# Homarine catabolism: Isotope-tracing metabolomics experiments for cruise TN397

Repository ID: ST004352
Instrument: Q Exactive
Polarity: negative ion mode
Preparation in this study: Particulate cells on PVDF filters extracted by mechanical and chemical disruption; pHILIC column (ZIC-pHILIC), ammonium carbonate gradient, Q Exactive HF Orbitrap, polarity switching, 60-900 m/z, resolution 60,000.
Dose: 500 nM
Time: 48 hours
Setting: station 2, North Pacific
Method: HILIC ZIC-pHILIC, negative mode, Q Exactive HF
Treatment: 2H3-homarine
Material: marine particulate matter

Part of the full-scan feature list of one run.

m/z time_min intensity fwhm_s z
140.0456 9.11 1.1e5 6 -
152.0455 9.11 1.1e5 5 -
151.0616 9.11 1.0e5 4 -
123.0190 9.11 9.9e4 4 -
139.0505 9.11 9.8e4 6 -
137.0459 9.11 9.5e4 9 -
161.0825 9.11 9.4e4 5 -
185.0827 9.11 9.4e4 5 -
201.0778 9.11 9.3e4 7 -
93.0196 9.11 9.3e4 4 -
155.0355 9.11 9.1e4 5 -
148.0619 9.11 9.1e4 10 -
174.0666 9.11 8.9e4 4 -
185.9489 9.11 8.4e4 5 -
183.0670 9.11 8.4e4 4 -
126.0299 9.11 7.3e4 13 -
158.0351 9.11 7.2e4 5 -
169.0513 9.11 7.1e4 5 -
150.0300 9.11 7.0e4 5 -
186.0434 9.11 6.9e4 8 -
154.0613 9.11 6.9e4 4 -
156.0559 9.11 6.8e4 5 -
94.0035 9.11 6.6e4 9 -
119.0604 9.11 6.5e4 10 -
98.0348 9.11 6.5e4 25 -
143.0352 9.11 6.4e4 5 -
183.9510 9.11 6.4e4 14 -
147.0296 9.11 5.9e4 7 -
115.0291 9.11 5.0e4 9 -
61.0012 9.12 2.0e5 16 -
94.9239 9.17 3.5e5 66 -
194.0585 9.17 1.6e5 12 -
168.0424 9.17 1.1e5 20 -
291.0667 9.17 1.0e5 10 -
92.9269 9.18 4.9e5 7 -
288.9091 9.18 6.8e4 38 -
289.0699 9.20 2.7e5 12 -
99.0188 9.20 8.5e4 21 -
412.1476 9.21 1.1e5 16 -
196.0556 9.23 5.9e4 11 -
